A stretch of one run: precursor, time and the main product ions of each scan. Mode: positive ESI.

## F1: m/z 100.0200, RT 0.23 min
58.9536 26;
58.9981 804;
59.9989 50;
77.0084 588;
78.0092 35;
82.0137 1000;
83.0142 46;
95.0187 107

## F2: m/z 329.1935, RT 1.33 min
70.0653 108;
74.0604 51;
84.0808 55;
102.9244 53;
110.0712 132;
120.1306 53;
140.0088 58;
148.9408 55;
255.0619 65;
282.1801 106;
329.1925 1000

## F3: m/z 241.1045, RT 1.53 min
58.0654 69;
76.0758 252;
82.0650 83;
123.0436 67;
150.1637 70;
177.1018 92;
181.0476 137;
224.0741 75;
236.0235 116;
241.1031 1000

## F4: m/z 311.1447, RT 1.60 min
84.0809 80;
110.0713 94;
154.0386 67;
156.0754 60;
170.0194 58;
172.7885 62;
180.1052 73;
195.0456 74;
205.0168 79;
242.0394 99;
249.8237 66;
283.0292 112;
288.0468 107;
303.1691 80;
311.1443 1000

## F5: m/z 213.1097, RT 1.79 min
70.0654 234;
84.9603 43;
88.0756 105;
213.1088 1000

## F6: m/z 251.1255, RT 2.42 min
53.0391 70;
55.0548 72;
66.9577 72;
69.0703 87;
84.0808 177;
86.0969 94;
87.8811 76;
93.0700 90;
107.0489 83;
120.0807 150;
131.0848 106;
145.1010 122;
146.0599 208;
162.2100 89;
180.1028 95;
187.1122 130;
193.1339 110;
208.0544 158;
211.0393 106;
215.1073 110;
233.1157 129;
233.1529 94;
248.0224 137;
251.1245 1000

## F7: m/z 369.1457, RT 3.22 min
70.0653 49;
84.0809 92;
86.0964 26;
107.0488 24;
130.0861 39;
144.1382 29;
221.1526 31;
239.0838 50;
332.2238 27;
351.2336 35;
369.1463 1000

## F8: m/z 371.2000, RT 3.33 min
52.0541 20;
67.0545 23;
70.0653 24;
84.0807 38;
86.0964 44;
109.0798 27;
118.0863 21;
135.0172 23;
183.1168 23;
224.2198 21;
241.0983 25;
353.1924 37;
371.2035 1000

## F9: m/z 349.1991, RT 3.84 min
63.9795 49;
63.9999 50;
67.0546 66;
81.0700 58;
84.0811 93;
87.0534 63;
93.0694 58;
95.0852 101;
105.0697 90;
107.0854 100;
113.0597 68;
119.0854 94;
131.0851 72;
135.0805 110;
139.0756 61;
147.1161 62;
149.9857 64;
157.1020 67;
161.0959 55;
180.1018 146;
220.2070 68;
263.7968 57;
285.1859 82;
303.1952 129;
313.1784 76;
331.1889 78;
332.2208 80;
349.2001 1000

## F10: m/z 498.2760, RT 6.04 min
69.0699 18;
74.0000 20;
83.0784 20;
95.0855 25;
124.0389 37;
237.2230 25;
297.6931 29;
498.2703 1000

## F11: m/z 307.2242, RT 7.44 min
81.0699 181;
95.0856 132;
102.1287 64;
109.1016 86;
307.2231 1000

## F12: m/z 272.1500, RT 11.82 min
90.9764 267;
105.9585 40;
107.0602 44;
124.0866 310;
136.0863 37;
148.0868 515;
149.0706 52;
162.0468 40;
189.1133 193;
213.1143 63;
218.8679 172;
230.1402 493;
231.1239 190;
254.1400 45;
272.1481 1000

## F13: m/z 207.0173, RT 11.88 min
84.9456 12;
84.9598 10;
102.9562 11;
113.9635 16;
115.9640 1000;
116.9721 58;
124.0867 13;
133.9745 301;
138.9798 14;
142.9747 19;
148.0866 14;
156.9907 37;
165.1131 20;
165.9907 60;
184.0013 107

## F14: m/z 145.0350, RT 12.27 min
60.9868 12;
62.9294 48;
78.9971 20;
84.9597 209;
97.0075 93;
102.9701 35;
103.9550 24;
104.0083 26;
120.9647 12;
120.9805 10;
121.9660 301;
122.0191 1000;
123.0227 10;
145.0354 20

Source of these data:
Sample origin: Mus musculus
Acquired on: Q Exactive
Preparation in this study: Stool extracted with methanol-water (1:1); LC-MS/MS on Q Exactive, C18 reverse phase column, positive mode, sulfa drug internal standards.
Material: stool
Extract: methanol-water (1:1)
Strain: C57BL/6N
Time: surgery
Sleep: sleep deprivation
Latitude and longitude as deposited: 42.06 N, 87.67 W
Method: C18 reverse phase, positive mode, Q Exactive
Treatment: BBS (control)
Data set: ONR Primary - Stool
Tags: sleep, GNPS, ONR, Stool, Metabolomics
Accession: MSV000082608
